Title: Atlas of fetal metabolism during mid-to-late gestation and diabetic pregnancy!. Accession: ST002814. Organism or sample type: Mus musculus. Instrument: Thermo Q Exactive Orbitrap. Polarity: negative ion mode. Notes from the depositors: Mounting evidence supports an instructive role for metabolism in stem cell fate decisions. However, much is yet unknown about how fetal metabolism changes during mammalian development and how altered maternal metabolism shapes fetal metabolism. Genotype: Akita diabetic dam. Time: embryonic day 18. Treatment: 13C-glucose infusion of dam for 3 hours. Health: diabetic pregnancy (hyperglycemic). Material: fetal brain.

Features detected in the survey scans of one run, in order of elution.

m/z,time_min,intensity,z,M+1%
443.015,9.88,2.1e5,1,17
495.109,9.88,1.5e5,1,20
303.101,9.88,1.4e5,-,-
129.042,9.88,8.3e4,-,-
121.518,9.88,8.1e4,-,-
705.149,9.88,7.9e4,-,-
108.036,9.88,7.9e4,-,-
200.055,9.88,7.9e4,-,-
479.036,9.88,7.7e4,-,-
545.148,9.88,6.6e4,-,-
303.106,9.88,6.4e4,-,-
444.101,9.88,6.3e4,-,-
475.085,9.88,6.3e4,-,-
810.078,9.88,5.6e4,-,-
244.045,9.88,5.3e4,-,-
415.519,9.88,4.7e4,-,-
832.053,9.88,4.3e4,-,-
400.847,9.88,4.0e4,-,-
155.044,9.88,3.0e4,-,-
443.096,9.88,3.0e4,-,-
615.258,9.88,2.5e4,-,-
408.089,9.88,2.4e4,-,-
129.037,9.88,2.3e4,-,-
540.993,9.88,1.8e4,-,-
123.901,9.88,1.8e4,-,-
423.041,9.93,1.6e5,1,12
492.085,9.93,1.6e5,1,20
629.155,9.93,1.5e5,1,27
182.955,9.93,9.9e4,-,-
513.120,9.93,8.7e4,-,-
347.046,9.93,8.3e4,-,-
130.533,9.93,7.6e4,-,-
288.083,9.93,7.4e4,-,-
187.994,9.93,6.6e4,-,-
727.132,9.93,6.5e4,-,-
75.771,9.93,5.5e4,-,-
514.170,9.93,5.1e4,-,-
521.019,9.93,4.3e4,-,-
341.038,9.93,4.2e4,-,-
156.029,9.93,3.6e4,-,-
459.065,9.93,3.5e4,-,-
341.030,9.93,3.5e4,-,-
651.137,9.93,3.0e4,-,-
485.033,9.93,2.8e4,-,-
401.279,9.93,2.6e4,-,-
226.035,9.93,2.4e4,-,-
629.273,9.93,2.3e4,-,-
505.076,9.93,1.8e4,-,-
166.065,9.93,1.7e4,-,-
96.994,9.93,1.6e4,-,-
241.082,9.93,1.6e4,-,-
643.115,9.93,1.5e4,-,-
281.248,9.93,1.4e4,-,-
303.097,9.99,8.2e4,-,-
168.980,9.99,8.1e4,-,-
330.022,9.99,5.3e4,-,-
381.060,9.99,3.0e4,-,-
161.992,9.99,1.5e4,-,-
94.982,9.99,1.4e4,-,-
593.157,10.04,9.0e4,-,-
211.995,10.04,4.8e4,-,-
387.044,10.04,4.0e4,-,-
184.951,10.04,3.2e4,-,-
303.117,10.04,2.6e4,-,-
338.065,10.04,2.3e4,-,-
137.026,10.04,1.7e4,-,-
423.992,10.04,1.6e4,-,-
236.987,10.04,1.4e4,-,-
271.057,10.09,1.5e5,1,10
298.023,10.09,8.5e4,-,-
915.233,10.09,4.7e4,-,-
937.215,10.09,3.3e4,-,-
144.029,10.09,2.7e4,-,-
200.985,10.09,1.9e4,-,-
172.024,10.09,1.5e4,-,-
731.101,10.15,1.3e5,1,23
667.063,10.15,1.3e5,1,59
306.066,10.15,1.2e5,2,29
655.108,10.15,8.9e4,1,25
649.096,10.15,6.0e4,1,32
393.078,10.15,6.0e4,-,-
318.093,10.15,5.5e4,-,-
259.012,10.15,5.0e4,-,-
569.550,10.15,4.1e4,2,59
753.083,10.15,3.5e4,-,-
333.028,10.15,3.4e4,-,-
822.231,10.15,3.4e4,-,-
380.014,10.15,3.1e4,-,-
184.060,10.15,2.9e4,-,-
85.003,10.15,2.8e4,-,-
152.787,10.15,2.3e4,-,-
329.027,10.15,2.2e4,-,-
580.541,10.15,1.9e4,-,-
747.070,10.15,1.8e4,-,-
203.043,10.15,1.8e4,-,-
677.089,10.15,1.7e4,-,-
304.061,10.15,1.6e4,-,-
127.013,10.15,1.6e4,-,-
241.217,10.15,1.6e4,-,-
588.073,10.20,2.1e5,1,20
353.004,10.20,1.4e5,-,-
182.897,10.20,1.2e5,-,-
254.981,10.20,9.5e4,-,-
610.741,10.20,3.9e4,-,-
175.997,10.20,3.6e4,-,-
293.533,10.20,3.3e4,-,-
184.952,10.20,3.0e4,-,-
210.033,10.20,2.7e4,-,-
682.111,10.20,2.4e4,-,-
829.076,10.20,2.1e4,-,-
119.034,10.20,1.8e4,-,-
184.968,10.20,1.8e4,-,-
210.971,10.25,1.4e5,-,-
204.998,10.25,1.1e5,-,-
744.082,10.25,1.0e5,1,29
610.111,10.25,8.5e4,-,-
371.537,10.25,7.6e4,2,34
356.386,10.25,7.1e4,3,35
714.243,10.25,5.3e4,-,-
275.088,10.25,5.0e4,-,-
184.893,10.25,3.9e4,-,-
267.038,10.25,3.6e4,-,-
209.975,10.25,3.5e4,-,-
554.121,10.25,3.3e4,-,-
270.938,10.25,2.8e4,-,-
287.953,10.25,2.7e4,-,-
546.074,10.25,1.9e4,-,-
304.552,10.25,1.7e4,-,-
116.982,10.25,1.5e4,-,-
262.953,10.31,1.8e5,-,-
288.949,10.31,1.0e5,-,-
351.056,10.31,7.9e4,-,-
201.135,10.31,7.2e4,-,-
186.964,10.31,4.6e4,-,-
304.078,10.31,4.6e4,-,-
340.930,10.31,3.8e4,-,-
140.070,10.31,2.6e4,-,-
300.039,10.31,2.5e4,-,-
281.014,10.31,2.4e4,-,-
228.920,10.31,2.3e4,-,-
366.926,10.31,2.2e4,-,-
246.061,10.36,2.1e5,-,-
247.056,10.36,2.0e5,-,-
365.035,10.36,1.2e5,-,-
313.003,10.36,8.7e4,-,-
244.952,10.36,7.6e4,-,-
169.984,10.36,3.9e4,-,-
229.046,10.36,3.7e4,-,-
390.980,10.36,3.6e4,-,-
228.050,10.36,3.5e4,-,-
359.039,10.36,3.2e4,-,-
180.951,10.36,2.5e4,-,-
312.007,10.36,2.2e4,-,-
274.056,10.36,1.9e4,-,-
226.941,10.36,1.5e4,-,-
138.969,10.42,2.5e5,-,-
401.049,10.42,1.3e5,-,-
264.942,10.42,1.3e5,-,-
96.984,10.42,6.6e4,-,-
308.047,10.42,6.4e4,-,-
404.042,10.42,4.7e4,-,-
395.087,10.42,4.5e4,-,-
232.883,10.42,3.3e4,-,-
152.916,10.42,2.9e4,-,-
218.904,10.42,2.2e4,-,-
136.951,10.42,2.2e4,-,-
180.942,10.42,2.0e4,-,-
79.956,10.42,2.0e4,-,-
192.909,10.42,1.9e4,-,-
118.941,10.47,2.4e5,-,-
348.902,10.47,1.6e5,-,-
196.922,10.47,1.2e5,-,-
216.918,10.47,9.2e4,-,-
288.986,10.47,9.0e4,-,-
182.935,10.47,8.7e4,-,-
271.924,10.47,7.3e4,-,-
272.921,10.47,7.0e4,-,-
158.933,10.47,6.3e4,-,-
96.933,10.47,5.5e4,-,-
96.948,10.47,5.4e4,-,-
272.914,10.47,4.9e4,-,-
97.958,10.47,4.1e4,-,-
282.952,10.47,3.9e4,-,-
254.903,10.47,3.7e4,-,-
238.900,10.47,3.1e4,-,-
96.962,10.47,3.0e4,-,-
136.939,10.47,3.0e4,-,-
224.905,10.47,2.2e4,-,-
339.026,10.47,2.0e4,-,-
134.915,10.47,2.0e4,-,-
336.867,10.47,2.0e4,-,-
298.036,10.47,2.0e4,-,-
296.921,10.47,1.6e4,-,-
218.943,10.47,1.6e4,-,-
275.017,10.53,9.1e4,1,21
336.015,10.53,8.0e4,-,-
254.990,10.53,4.6e4,-,-
463.983,10.59,3.8e4,-,-
293.044,10.59,2.1e4,-,-
265.467,10.59,1.6e4,-,-
251.961,10.64,2.4e5,2,22
191.088,10.64,1.5e5,-,-
130.021,10.64,1.4e5,-,-
372.969,10.64,1.3e5,1,36
190.988,10.64,1.2e5,-,-
190.951,10.64,1.1e5,-,-
176.018,10.64,9.8e4,-,-
463.998,10.64,8.1e4,-,-
193.096,10.64,5.7e4,-,-
192.092,10.64,5.0e4,-,-
374.976,10.64,4.8e4,1,26
192.994,10.64,4.4e4,-,-
220.504,10.64,4.3e4,-,-
526.909,10.64,4.0e4,-,-
177.022,10.64,3.8e4,-,-
362.050,10.64,3.7e4,-,-
371.973,10.64,3.4e4,-,-
190.998,10.64,2.9e4,-,-
252.959,10.64,2.8e4,-,-
180.520,10.64,2.6e4,-,-
300.949,10.64,2.1e4,-,-
602.904,10.64,1.8e4,-,-
194.100,10.64,1.7e4,-,-
323.028,10.64,1.6e4,-,-
522.940,10.64,1.4e4,-,-
192.057,10.64,1.4e4,-,-
294.993,10.70,2.5e5,1,34
112.011,10.70,2.0e5,-,-
604.068,10.70,1.4e5,1,41
113.014,10.70,1.1e5,-,-
87.007,10.70,9.9e4,-,-
296.999,10.70,9.2e4,1,32
212.988,10.70,8.4e4,-,-
230.999,10.70,8.2e4,-,-
213.001,10.70,8.1e4,-,-
85.028,10.70,8.0e4,-,-
131.025,10.70,6.0e4,-,-
293.997,10.70,5.9e4,1,28
114.017,10.70,3.8e4,-,-
214.995,10.70,3.4e4,-,-
232.002,10.70,3.3e4,-,-
233.006,10.70,2.9e4,-,-
184.989,10.70,2.8e4,-,-
310.977,10.70,2.8e4,-,-
184.934,10.70,2.7e4,-,-
86.031,10.70,2.6e4,-,-
88.011,10.70,2.4e4,-,-
217.015,10.70,2.4e4,-,-
520.906,10.70,2.3e4,-,-
561.974,10.70,1.9e4,-,-
310.966,10.70,1.7e4,-,-
190.948,10.76,1.7e5,-,-
366.025,10.76,1.7e5,1,17
190.991,10.76,1.3e5,-,-
191.010,10.76,1.3e5,-,-
182.955,10.76,8.6e4,-,-
192.954,10.76,6.2e4,-,-
191.953,10.76,5.6e4,-,-
192.997,10.76,4.8e4,-,-
191.994,10.76,4.8e4,-,-
191.007,10.76,4.4e4,-,-
192.013,10.76,4.1e4,-,-
193.016,10.76,4.1e4,-,-
607.078,10.76,3.6e4,-,-
182.508,10.76,3.6e4,-,-
191.054,10.76,3.4e4,-,-
234.983,10.76,3.4e4,-,-
610.088,10.76,2.7e4,-,-
214.004,10.76,2.6e4,-,-
247.009,10.76,2.6e4,-,-
215.008,10.76,2.6e4,-,-
213.992,10.76,2.5e4,-,-
388.007,10.76,2.4e4,-,-
485.981,10.76,2.4e4,-,-
113.023,10.76,1.9e4,-,-
213.077,10.76,1.8e4,-,-
246.976,10.76,1.7e4,-,-
369.036,10.76,1.4e4,-,-
161.992,10.76,1.3e4,-,-
262.056,10.82,1.1e5,1,14
191.045,10.82,4.1e4,-,-
252.981,10.82,2.5e4,-,-
202.009,10.82,1.5e4,-,-
175.024,10.87,1.5e5,1,6
205.034,10.87,1.2e5,-,-
341.998,10.87,6.3e4,1,38
404.130,10.87,5.7e4,-,-
244.046,10.87,2.4e4,-,-
234.913,10.87,1.5e4,-,-
481.976,10.93,1.5e5,1,9
94.992,10.93,7.3e4,-,-
191.050,10.93,6.0e4,-,-
360.970,10.93,5.9e4,1,20
345.008,10.93,5.4e4,-,-
525.018,10.93,4.1e4,-,-
184.952,10.93,2.5e4,-,-
286.013,10.93,2.4e4,-,-
238.910,10.93,1.7e4,-,-
260.892,10.93,1.5e4,-,-
249.144,10.99,9.2e4,-,-
251.469,10.99,6.8e4,2,21
128.070,10.99,3.9e4,-,-
503.943,10.99,3.9e4,-,-
187.144,10.99,2.7e4,-,-
328.058,10.99,1.8e4,-,-
260.474,10.99,1.4e4,-,-
330.901,10.99,1.4e4,-,-
370.020,11.05,5.5e4,-,-
189.124,11.05,3.2e4,-,-
286.067,11.05,2.4e4,-,-
326.060,11.05,1.9e4,-,-
304.060,11.11,1.4e5,1,11
183.029,11.11,1.1e5,-,-
182.936,11.11,1.0e5,-,-
248.023,11.11,7.6e4,1,26
231.532,11.11,7.1e4,2,41
484.048,11.11,7.0e4,1,47
204.032,11.11,2.9e4,-,-
338.048,11.11,1.8e4,-,-
269.518,11.11,1.3e4,-,-
422.087,11.16,1.2e5,1,33
182.930,11.16,3.7e4,-,-
116.982,11.16,2.5e4,-,-
506.028,11.16,1.8e4,-,-
131.081,11.22,1.5e5,1,10
170.996,11.22,1.4e5,-,-
432.125,11.22,3.7e4,-,-
305.047,11.22,3.6e4,-,-
136.948,11.22,3.0e4,-,-
343.063,11.22,2.5e4,-,-
251.041,11.22,1.8e4,-,-
161.008,11.22,1.6e4,-,-
124.006,11.27,2.3e5,-,-
411.089,11.27,3.8e4,-,-
297.972,11.27,3.0e4,-,-
156.894,11.27,2.8e4,-,-
139.006,11.27,2.3e4,-,-
236.921,11.27,2.0e4,-,-
386.033,11.27,1.8e4,-,-
240.870,11.33,2.4e5,-,-
238.869,11.33,1.6e5,-,-
237.870,11.33,1.5e5,-,-
239.871,11.33,9.3e4,-,-
242.872,11.33,8.9e4,-,-
158.943,11.33,7.8e4,-,-
162.892,11.33,5.6e4,-,-
224.915,11.33,4.9e4,-,-
184.894,11.33,4.1e4,-,-
160.891,11.33,3.8e4,-,-
159.893,11.33,3.2e4,-,-
320.977,11.33,3.0e4,-,-
192.918,11.33,2.8e4,-,-
310.901,11.33,2.3e4,-,-
314.847,11.33,2.2e4,-,-
158.892,11.33,1.6e4,-,-
234.871,11.39,1.4e5,-,-
236.870,11.39,9.0e4,-,-
318.847,11.39,4.7e4,-,-
316.847,11.39,3.8e4,-,-
315.848,11.39,3.4e4,-,-
312.849,11.39,3.1e4,-,-
161.893,11.39,2.2e4,-,-
317.848,11.39,2.1e4,-,-
164.894,11.39,1.8e4,-,-
214.939,11.39,1.7e4,-,-
320.850,11.39,1.7e4,-,-
240.889,11.39,1.4e4,-,-
241.869,11.39,1.3e4,-,-
302.051,11.45,7.0e4,-,-
95.004,11.45,2.3e4,-,-
191.090,11.45,1.4e4,-,-
168.990,11.50,5.2e4,-,-
404.130,11.50,3.2e4,-,-
208.934,11.50,2.4e4,-,-
313.930,11.50,1.9e4,-,-
382.952,11.50,1.7e4,-,-
173.008,11.57,2.2e5,-,-
601.008,11.57,4.6e4,-,-
237.007,11.57,3.7e4,-,-
582.036,11.57,3.3e4,1,47
585.046,11.57,2.2e4,-,-
289.009,11.57,2.1e4,-,-
622.990,11.57,1.9e4,-,-
187.119,11.57,1.8e4,-,-
497.064,11.62,3.2e4,-,-
521.982,11.68,2.1e5,1,14
543.950,11.68,1.3e5,1,25
271.472,11.68,5.2e4,2,34
182.981,11.68,2.3e4,-,-
279.072,11.68,2.0e4,-,-
333.078,11.68,1.8e4,-,-
565.931,11.68,1.7e4,-,-
159.113,11.74,9.3e4,-,-
196.894,11.74,2.0e4,-,-
199.105,11.74,1.9e4,-,-
273.890,11.74,1.3e4,-,-
184.952,11.80,2.5e4,-,-
316.889,11.80,1.8e4,-,-
116.922,11.80,1.7e4,-,-
194.894,11.80,1.6e4,-,-
